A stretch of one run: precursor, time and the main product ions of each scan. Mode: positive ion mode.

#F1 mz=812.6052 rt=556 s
[99.079, 7%]
[115.080, 8%]
[115.109, 7%]
[116.111, 7%]
[173.155, 30%]
[185.134, 9%]
[231.197, 7%]
[269.720, 17%]
[306.883, 7%]
[313.202, 8%]
[337.112, 14%]
[359.253, 9%]
[365.136, 18%]
[366.182, 9%]
[470.158, 7%]
[499.370, 7%]
[629.426, 9%]
[722.094, 7%]
[790.406, 8%]
[801.606, 10%]
[802.599, 8%]
[806.530, 8%]
[809.553, 10%]
[809.617, 81%]
[810.117, 100%]
[810.256, 9%]
[810.617, 34%]
[810.878, 9%]

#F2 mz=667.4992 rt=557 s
[115.110, 5%]
[173.154, 13%]
[231.196, 8%]
[269.719, 4%]
[298.739, 4%]
[655.997, 14%]
[656.501, 12%]
[657.000, 9%]
[658.476, 7%]
[658.974, 6%]
[663.995, 3%]
[664.511, 100%]
[665.012, 81%]
[665.512, 34%]
[667.489, 84%]

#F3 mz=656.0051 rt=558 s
[108.087, 11%]
[115.112, 30%]
[173.154, 52%]
[175.129, 15%]
[205.128, 10%]
[231.196, 15%]
[233.175, 21%]
[243.175, 11%]
[269.721, 15%]
[272.199, 13%]
[283.265, 13%]
[285.255, 10%]
[289.233, 13%]
[298.737, 26%]
[301.228, 11%]
[327.773, 16%]
[328.264, 10%]
[337.103, 19%]
[338.108, 20%]
[339.114, 12%]
[347.285, 10%]
[348.287, 10%]
[385.806, 10%]
[405.310, 11%]
[414.828, 17%]
[426.379, 10%]
[626.979, 10%]
[655.999, 100%]

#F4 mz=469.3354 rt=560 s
[111.076, 77%]
[138.123, 92%]
[171.077, 77%]
[189.012, 88%]
[240.153, 96%]
[243.950, 85%]
[267.146, 92%]
[270.157, 85%]
[277.709, 92%]
[299.939, 85%]
[302.053, 88%]
[315.285, 73%]
[331.169, 92%]
[337.096, 100%]
[347.191, 77%]
[388.292, 81%]
[407.418, 77%]
[421.342, 77%]
[422.373, 81%]
[423.357, 77%]
[450.463, 65%]
[451.380, 81%]
[453.357, 96%]

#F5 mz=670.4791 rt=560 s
[115.111, 4%]
[117.090, 4%]
[173.153, 4%]
[365.135, 3%]
[371.251, 4%]
[658.472, 5%]
[658.977, 4%]
[666.988, 66%]
[667.488, 100%]
[667.990, 49%]
[668.078, 3%]
[668.490, 15%]
[670.470, 33%]

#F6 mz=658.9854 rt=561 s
[115.112, 32%]
[173.153, 44%]
[174.155, 10%]
[175.133, 33%]
[214.153, 26%]
[231.198, 19%]
[232.196, 12%]
[233.173, 13%]
[251.179, 10%]
[269.722, 25%]
[270.221, 20%]
[272.195, 17%]
[283.263, 13%]
[289.234, 26%]
[290.243, 10%]
[298.740, 25%]
[299.244, 10%]
[301.227, 18%]
[311.292, 13%]
[327.759, 12%]
[347.278, 13%]
[369.255, 22%]
[487.319, 13%]
[655.428, 13%]
[655.993, 100%]
[656.493, 41%]
[657.002, 39%]
[658.980, 26%]

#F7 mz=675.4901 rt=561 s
[117.094, 5%]
[173.153, 3%]
[231.195, 4%]
[243.099, 4%]
[255.231, 8%]
[259.923, 4%]
[261.200, 4%]
[281.186, 4%]
[283.263, 6%]
[284.261, 4%]
[297.285, 4%]
[310.281, 4%]
[337.105, 53%]
[338.106, 7%]
[341.208, 4%]
[365.136, 100%]
[366.134, 11%]
[396.258, 4%]
[416.310, 4%]
[442.875, 4%]
[509.471, 4%]
[663.472, 6%]
[666.470, 4%]
[667.465, 4%]
[670.520, 4%]
[671.910, 4%]
[673.000, 4%]
[673.491, 5%]

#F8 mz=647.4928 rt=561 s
[115.112, 10%]
[117.087, 16%]
[123.945, 6%]
[149.069, 8%]
[173.155, 13%]
[189.146, 6%]
[214.172, 6%]
[231.201, 6%]
[255.231, 7%]
[291.217, 7%]
[316.242, 7%]
[325.276, 7%]
[335.220, 7%]
[337.104, 100%]
[338.111, 20%]
[349.258, 7%]
[366.140, 10%]
[445.318, 6%]
[465.337, 7%]
[483.350, 6%]
[567.784, 6%]
[631.500, 6%]
[637.513, 8%]
[638.798, 8%]
[644.469, 13%]
[644.521, 7%]
[645.151, 7%]
[645.506, 10%]

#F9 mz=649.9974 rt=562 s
[117.090, 8%]
[173.153, 7%]
[221.088, 3%]
[253.217, 3%]
[337.105, 100%]
[338.108, 33%]
[339.112, 3%]
[340.122, 3%]
[411.368, 5%]
[646.464, 4%]
[647.304, 4%]
[647.568, 5%]

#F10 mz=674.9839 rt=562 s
[121.064, 8%]
[125.978, 8%]
[163.074, 7%]
[194.153, 7%]
[199.149, 7%]
[255.230, 15%]
[269.879, 8%]
[280.156, 7%]
[281.256, 8%]
[290.222, 7%]
[298.735, 7%]
[307.273, 8%]
[321.307, 7%]
[337.103, 81%]
[338.108, 9%]
[365.135, 100%]
[366.148, 12%]
[383.048, 9%]
[385.798, 9%]
[512.725, 7%]
[615.462, 7%]
[657.603, 8%]
[670.967, 12%]
[671.261, 8%]
[671.480, 9%]
[671.534, 9%]
[671.990, 8%]
[672.493, 14%]

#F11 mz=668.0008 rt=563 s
[115.111, 11%]
[117.091, 5%]
[173.154, 15%]
[174.154, 4%]
[175.132, 3%]
[231.196, 7%]
[233.175, 6%]
[243.176, 5%]
[249.204, 4%]
[270.226, 4%]
[291.216, 5%]
[298.740, 4%]
[311.216, 3%]
[655.994, 10%]
[656.493, 9%]
[656.998, 9%]
[658.474, 7%]
[664.511, 89%]
[665.011, 100%]
[665.512, 42%]
[666.012, 16%]

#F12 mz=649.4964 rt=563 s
[115.116, 3%]
[157.125, 3%]
[231.197, 4%]
[233.172, 5%]
[258.217, 3%]
[261.111, 3%]
[264.233, 3%]
[265.171, 3%]
[267.175, 3%]
[267.875, 3%]
[279.235, 3%]
[291.908, 4%]
[297.225, 3%]
[297.273, 4%]
[300.249, 3%]
[323.246, 3%]
[337.104, 100%]
[338.108, 20%]
[339.112, 7%]
[365.135, 4%]
[378.307, 3%]
[381.023, 3%]
[443.205, 3%]
[444.839, 4%]
[590.921, 3%]
[644.050, 4%]
[647.820, 3%]
[649.496, 12%]

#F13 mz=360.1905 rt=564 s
[105.035, 34%]
[106.036, 3%]
[163.075, 100%]
[164.079, 14%]

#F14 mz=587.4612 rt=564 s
[98.070, 5%]
[112.088, 15%]
[113.086, 6%]
[135.100, 5%]
[141.114, 100%]
[142.116, 16%]
[165.923, 6%]
[173.153, 6%]
[175.126, 6%]
[177.089, 5%]
[186.112, 6%]
[227.203, 6%]
[229.058, 5%]
[244.163, 7%]
[246.179, 5%]
[283.267, 6%]
[294.247, 7%]
[315.224, 5%]
[331.248, 5%]
[366.837, 5%]
[371.229, 6%]
[442.302, 6%]
[447.365, 6%]
[473.288, 6%]
[493.116, 5%]
[569.429, 8%]
[571.538, 7%]
[585.448, 6%]

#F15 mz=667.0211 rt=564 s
[115.112, 6%]
[117.090, 4%]
[118.094, 4%]
[173.154, 13%]
[231.195, 6%]
[233.172, 6%]
[289.236, 3%]
[298.744, 8%]
[348.277, 3%]
[369.264, 3%]
[655.997, 10%]
[656.496, 12%]
[656.988, 12%]
[657.502, 4%]
[658.973, 6%]
[663.499, 4%]
[664.508, 88%]
[665.012, 100%]
[665.512, 40%]

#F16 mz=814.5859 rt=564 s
[115.112, 6%]
[117.090, 4%]
[173.154, 5%]
[233.174, 3%]
[365.136, 100%]
[366.138, 37%]
[367.144, 7%]
[470.347, 3%]
[810.113, 6%]
[810.615, 16%]
[811.112, 10%]
[811.625, 3%]
[812.089, 77%]
[812.595, 49%]

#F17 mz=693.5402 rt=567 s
[99.083, 6%]
[114.999, 6%]
[115.074, 7%]
[115.115, 8%]
[117.091, 6%]
[137.102, 6%]
[141.121, 6%]
[173.151, 7%]
[175.134, 9%]
[229.197, 6%]
[233.172, 6%]
[243.938, 6%]
[283.267, 6%]
[293.303, 6%]
[298.737, 15%]
[328.270, 6%]
[337.098, 6%]
[349.143, 6%]
[353.079, 10%]
[365.142, 11%]
[381.114, 10%]
[475.805, 6%]
[483.963, 7%]
[525.340, 7%]
[685.014, 15%]
[690.594, 14%]
[691.178, 6%]
[693.531, 100%]

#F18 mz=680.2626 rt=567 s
[175.133, 3%]
[183.114, 3%]
[203.162, 3%]
[243.100, 4%]
[243.178, 3%]
[337.105, 60%]
[338.105, 9%]
[365.136, 100%]
[366.140, 17%]
[367.143, 6%]
[383.149, 4%]
[600.940, 3%]
[663.454, 8%]

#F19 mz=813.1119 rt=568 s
[115.111, 16%]
[117.091, 5%]
[137.104, 5%]
[173.154, 27%]
[175.134, 10%]
[185.135, 5%]
[214.154, 6%]
[217.177, 6%]
[231.195, 10%]
[233.175, 8%]
[243.171, 4%]
[311.212, 4%]
[356.770, 4%]
[371.242, 5%]
[487.348, 4%]
[543.391, 5%]
[668.139, 4%]
[802.600, 4%]
[802.615, 4%]
[803.566, 5%]
[804.082, 5%]
[808.908, 4%]
[809.616, 81%]
[810.115, 100%]
[810.613, 55%]
[811.118, 34%]

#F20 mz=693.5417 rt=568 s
[115.112, 5%]
[116.115, 5%]
[173.155, 6%]
[175.137, 3%]
[189.094, 4%]
[231.193, 5%]
[255.232, 4%]
[271.188, 3%]
[298.740, 6%]
[337.246, 3%]
[353.075, 6%]
[415.333, 3%]
[423.833, 4%]
[685.017, 10%]
[685.519, 7%]
[686.022, 9%]
[687.498, 5%]
[688.024, 4%]
[690.618, 3%]
[691.019, 5%]
[691.476, 4%]
[691.514, 4%]
[693.531, 100%]

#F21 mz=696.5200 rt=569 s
[115.111, 15%]
[132.982, 6%]
[159.100, 6%]
[173.156, 26%]
[231.187, 10%]
[233.172, 6%]
[270.703, 6%]
[284.812, 6%]
[327.762, 6%]
[338.105, 8%]
[358.759, 7%]
[369.264, 11%]
[381.107, 12%]
[395.313, 6%]
[429.286, 7%]
[504.359, 6%]
[505.328, 6%]
[685.519, 12%]
[686.024, 8%]
[693.015, 8%]
[693.446, 8%]
[693.531, 74%]
[693.652, 8%]
[693.939, 6%]
[694.029, 100%]
[694.398, 7%]
[694.533, 35%]
[694.653, 7%]

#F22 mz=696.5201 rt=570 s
[115.112, 7%]
[173.153, 11%]
[231.194, 5%]
[233.174, 3%]
[347.277, 3%]
[381.107, 4%]
[685.018, 8%]
[685.523, 11%]
[693.531, 100%]
[694.031, 71%]
[694.533, 31%]

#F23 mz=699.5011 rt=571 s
[115.112, 9%]
[117.090, 7%]
[173.154, 7%]
[209.154, 3%]
[330.240, 5%]
[357.292, 3%]
[485.841, 3%]
[561.407, 3%]
[601.425, 3%]
[681.464, 4%]
[687.995, 6%]
[695.535, 5%]
[695.586, 4%]
[696.010, 83%]
[696.510, 100%]
[697.013, 72%]
[697.197, 6%]
[697.514, 27%]
[697.874, 3%]

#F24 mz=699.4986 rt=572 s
[173.154, 5%]
[185.136, 4%]
[301.212, 3%]
[387.265, 3%]
[445.316, 3%]
[688.489, 3%]
[696.009, 67%]
[696.511, 100%]
[697.011, 57%]
[697.513, 20%]
[699.489, 22%]

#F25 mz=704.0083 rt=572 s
[215.163, 4%]
[233.170, 5%]
[283.262, 5%]
[309.282, 5%]
[312.297, 3%]
[365.135, 100%]
[366.143, 12%]
[561.251, 3%]
[699.988, 8%]
[700.509, 9%]
[701.196, 7%]
[701.516, 4%]
[704.002, 10%]

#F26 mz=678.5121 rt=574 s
[231.191, 3%]
[337.104, 34%]
[338.108, 15%]
[365.136, 100%]
[366.140, 17%]
[607.386, 3%]
[678.502, 9%]

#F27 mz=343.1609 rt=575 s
[105.034, 32%]
[107.967, 4%]
[117.070, 5%]
[163.075, 100%]
[164.076, 14%]
[165.079, 5%]
[203.108, 5%]
[205.039, 6%]
[229.112, 5%]
[230.979, 5%]
[255.884, 5%]
[261.107, 6%]
[309.224, 5%]
[313.050, 5%]
[327.197, 5%]
[341.195, 3%]
[341.261, 4%]
[341.392, 11%]

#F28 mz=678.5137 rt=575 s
[117.090, 3%]
[337.105, 46%]
[338.110, 13%]
[365.136, 100%]
[366.138, 22%]
[663.437, 3%]
[676.505, 3%]

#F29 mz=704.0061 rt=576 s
[115.112, 3%]
[117.092, 3%]
[163.074, 4%]
[173.154, 5%]
[205.109, 5%]
[223.073, 3%]
[233.047, 4%]
[281.249, 8%]
[291.878, 3%]
[305.220, 4%]
[309.717, 4%]
[331.787, 4%]
[337.107, 3%]
[343.157, 4%]
[365.011, 3%]
[365.135, 100%]
[366.139, 13%]
[386.355, 3%]
[387.281, 4%]
[548.922, 4%]
[581.414, 3%]
[599.341, 5%]
[695.501, 4%]
[695.979, 4%]
[700.989, 8%]
[701.520, 12%]
[702.024, 4%]
[702.182, 6%]

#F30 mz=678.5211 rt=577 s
[173.155, 6%]
[233.172, 3%]
[283.260, 8%]
[337.104, 63%]
[338.108, 6%]
[339.111, 3%]
[365.136, 100%]
[366.139, 18%]
[367.147, 3%]
[495.269, 3%]
[663.447, 6%]
[676.641, 4%]
[678.514, 9%]

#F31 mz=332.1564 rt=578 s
[105.033, 34%]
[106.035, 5%]
[107.968, 10%]
[149.059, 100%]
[150.064, 29%]
[151.066, 5%]
[184.888, 5%]
[185.885, 6%]

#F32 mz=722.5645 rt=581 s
[173.153, 100%]
[231.196, 45%]
[244.942, 59%]
[309.281, 45%]
[381.108, 66%]
[464.381, 45%]
[499.294, 50%]
[673.720, 45%]
[676.753, 43%]
[685.434, 82%]
[686.443, 45%]
[701.497, 50%]
[714.058, 57%]
[714.867, 52%]
[715.059, 52%]
[718.636, 84%]
[719.536, 66%]
[719.798, 82%]
[720.181, 50%]
[720.514, 93%]
[720.633, 57%]
[720.989, 45%]

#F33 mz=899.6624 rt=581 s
[107.970, 6%]
[115.074, 11%]
[115.111, 14%]
[117.087, 6%]
[173.153, 18%]
[175.139, 5%]
[204.160, 8%]
[208.909, 7%]
[214.158, 6%]
[231.199, 6%]
[233.170, 15%]
[289.246, 5%]
[292.223, 5%]
[308.864, 6%]
[337.852, 6%]
[365.135, 10%]
[377.248, 5%]
[387.274, 5%]
[388.268, 6%]
[410.368, 6%]
[480.380, 6%]
[660.160, 7%]
[728.015, 6%]
[890.974, 7%]
[896.680, 51%]
[897.184, 100%]
[897.680, 32%]
[899.652, 29%]

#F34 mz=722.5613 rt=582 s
[115.112, 5%]
[117.091, 10%]
[145.117, 4%]
[173.155, 7%]
[233.178, 4%]
[233.919, 4%]
[250.213, 5%]
[283.261, 6%]
[302.212, 4%]
[337.105, 8%]
[379.920, 6%]
[385.800, 5%]
[415.321, 4%]
[429.283, 4%]
[498.442, 4%]
[678.010, 5%]
[714.035, 12%]
[714.532, 7%]
[714.652, 5%]
[716.524, 4%]
[718.616, 4%]
[719.636, 5%]
[719.798, 5%]
[720.541, 5%]
[720.635, 5%]
[722.552, 100%]

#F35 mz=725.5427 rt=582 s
[115.114, 9%]
[117.092, 6%]
[141.111, 6%]
[173.154, 14%]
[176.138, 5%]
[231.200, 8%]
[233.180, 8%]
[270.216, 6%]
[275.062, 6%]
[284.268, 5%]
[298.738, 6%]
[337.101, 12%]
[338.353, 6%]
[347.280, 6%]
[365.131, 11%]
[389.268, 6%]
[429.280, 8%]
[495.339, 5%]
[652.448, 6%]
[659.473, 7%]
[685.441, 12%]
[714.039, 8%]
[714.534, 8%]
[721.656, 6%]
[722.474, 5%]
[722.551, 100%]
[723.053, 78%]
[723.555, 52%]

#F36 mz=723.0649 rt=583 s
[115.112, 70%]
[117.090, 53%]
[141.118, 35%]
[173.151, 62%]
[174.161, 33%]
[175.133, 28%]
[231.195, 45%]
[233.176, 28%]
[283.262, 29%]
[292.224, 23%]
[327.765, 21%]
[337.108, 21%]
[386.812, 20%]
[541.388, 22%]
[714.031, 52%]
[714.556, 27%]
[715.045, 28%]
[716.513, 26%]
[717.005, 20%]
[720.055, 19%]
[721.314, 48%]
[721.544, 100%]

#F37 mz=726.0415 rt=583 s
[115.112, 7%]
[117.090, 7%]
[118.092, 6%]
[173.114, 4%]
[173.153, 16%]
[174.156, 10%]
[269.723, 5%]
[279.222, 4%]
[289.229, 6%]
[291.226, 5%]
[298.737, 4%]
[311.287, 4%]
[358.266, 4%]
[371.243, 4%]
[381.111, 4%]
[438.980, 4%]
[485.341, 4%]
[714.033, 5%]
[714.548, 10%]
[715.025, 6%]
[722.552, 45%]
[722.956, 5%]
[723.052, 100%]
[723.163, 4%]
[723.552, 60%]
[724.056, 15%]

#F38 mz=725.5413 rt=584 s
[115.113, 5%]
[173.152, 9%]
[175.133, 5%]
[231.194, 4%]
[337.103, 5%]
[714.538, 4%]
[715.036, 5%]
[722.346, 3%]
[722.551, 100%]
[723.053, 87%]
[723.555, 40%]
[725.531, 74%]

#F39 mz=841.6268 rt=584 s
[102.096, 8%]
[115.111, 25%]
[117.093, 19%]
[173.154, 34%]
[174.159, 10%]
[175.130, 16%]
[188.144, 8%]
[214.161, 9%]
[226.956, 8%]
[231.199, 27%]
[233.177, 23%]
[295.284, 11%]
[303.247, 9%]
[330.745, 10%]
[407.305, 9%]
[429.311, 9%]
[547.376, 9%]
[802.560, 11%]
[810.317, 9%]
[830.104, 10%]
[837.263, 9%]
[837.953, 12%]
[838.566, 10%]
[838.633, 100%]
[839.135, 100%]
[839.276, 9%]
[839.638, 68%]
[841.615, 84%]

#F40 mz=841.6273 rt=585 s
[99.081, 8%]
[115.075, 8%]
[115.111, 15%]
[117.090, 16%]
[173.154, 46%]
[174.159, 29%]
[177.137, 8%]
[214.158, 8%]
[217.966, 8%]
[226.954, 8%]
[227.203, 8%]
[231.200, 25%]
[232.200, 8%]
[233.173, 12%]
[269.720, 8%]
[271.270, 7%]
[289.242, 7%]
[371.222, 7%]
[429.284, 12%]
[485.341, 12%]
[501.322, 7%]
[621.416, 7%]
[719.470, 7%]
[727.527, 7%]
[838.237, 8%]
[838.633, 100%]
[839.138, 93%]
[839.634, 60%]

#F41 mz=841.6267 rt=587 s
[115.109, 24%]
[117.091, 15%]
[133.088, 7%]
[173.153, 20%]
[174.162, 8%]
[174.939, 6%]
[175.135, 17%]
[231.198, 15%]
[233.176, 14%]
[234.890, 7%]
[272.204, 7%]
[291.212, 11%]
[356.774, 7%]
[356.939, 7%]
[369.259, 7%]
[387.243, 7%]
[432.881, 8%]
[477.289, 7%]
[545.357, 9%]
[745.484, 7%]
[836.855, 7%]
[837.595, 9%]
[838.126, 11%]
[838.636, 71%]
[839.139, 100%]
[839.347, 7%]
[839.637, 61%]
[839.707, 8%]

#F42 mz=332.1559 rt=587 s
[105.034, 24%]
[105.070, 4%]
[106.036, 8%]
[130.009, 3%]
[149.060, 100%]
[150.063, 22%]
[151.071, 3%]
[155.125, 3%]
[158.962, 4%]
[251.176, 4%]

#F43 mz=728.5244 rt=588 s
[115.112, 5%]
[173.152, 8%]
[214.155, 6%]
[301.214, 4%]
[337.104, 4%]
[371.240, 4%]
[429.282, 5%]
[445.305, 3%]
[487.314, 3%]
[543.389, 4%]
[545.366, 3%]
[716.513, 3%]
[717.019, 4%]
[725.031, 95%]
[725.530, 100%]
[726.031, 50%]
[726.534, 18%]

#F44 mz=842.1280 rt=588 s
[99.081, 8%]
[115.111, 10%]
[117.091, 12%]
[157.120, 8%]
[173.150, 17%]
[175.134, 11%]
[225.876, 8%]
[231.196, 19%]
[255.223, 8%]
[271.040, 7%]
[291.227, 7%]
[338.104, 7%]
[338.854, 7%]
[349.258, 7%]
[350.965, 8%]
[365.129, 8%]
[371.239, 11%]
[373.120, 9%]
[466.796, 7%]
[487.314, 8%]
[830.618, 10%]
[831.050, 8%]
[832.552, 8%]
[838.634, 100%]
[839.139, 99%]
[839.638, 78%]
[840.136, 32%]
[840.559, 10%]

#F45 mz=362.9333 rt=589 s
[95.904, 10%]
[105.033, 100%]
[112.082, 9%]
[158.968, 8%]
[163.075, 71%]
[164.078, 52%]
[179.095, 9%]
[213.042, 11%]
[226.950, 21%]
[243.098, 12%]
[244.105, 6%]
[333.169, 9%]
[345.301, 8%]
[349.299, 10%]

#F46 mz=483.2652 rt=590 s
[105.033, 8%]
[107.967, 9%]
[112.087, 8%]
[141.114, 100%]
[142.116, 16%]
[170.100, 8%]
[175.948, 8%]
[177.113, 8%]
[195.124, 11%]
[218.080, 8%]
[225.032, 9%]
[239.152, 6%]
[243.938, 8%]
[265.171, 9%]
[344.861, 9%]
[345.774, 9%]
[415.058, 10%]
[418.952, 8%]
[465.382, 5%]
[480.544, 8%]

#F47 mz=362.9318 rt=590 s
[105.035, 27%]
[106.038, 7%]
[107.042, 9%]
[107.089, 9%]
[138.020, 8%]
[158.966, 7%]
[163.076, 100%]
[164.078, 50%]
[165.083, 9%]
[184.883, 7%]
[192.941, 7%]
[226.951, 29%]
[277.919, 5%]
[294.940, 13%]
[343.144, 5%]
[344.158, 7%]
[345.157, 7%]
[347.328, 8%]

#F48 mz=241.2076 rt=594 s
[124.120, 4%]
[139.109, 5%]
[140.145, 5%]
[143.114, 4%]
[153.087, 6%]
[164.082, 5%]
[210.917, 5%]
[211.059, 6%]
[228.914, 5%]
[237.960, 5%]
[238.958, 6%]
[241.204, 100%]

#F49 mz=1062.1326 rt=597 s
[98.071, 5%]
[112.087, 19%]
[141.113, 100%]
[142.117, 15%]
[178.090, 5%]
[182.101, 5%]
[241.043, 5%]
[243.118, 6%]
[281.189, 5%]
[369.763, 6%]
[463.203, 7%]
[649.851, 5%]
[680.000, 5%]
[715.878, 5%]
[746.038, 5%]
[925.625, 6%]
[955.398, 7%]
[960.191, 5%]

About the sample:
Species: Homo sapiens
Mass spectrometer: maXis
Run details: material: skin swab
Study: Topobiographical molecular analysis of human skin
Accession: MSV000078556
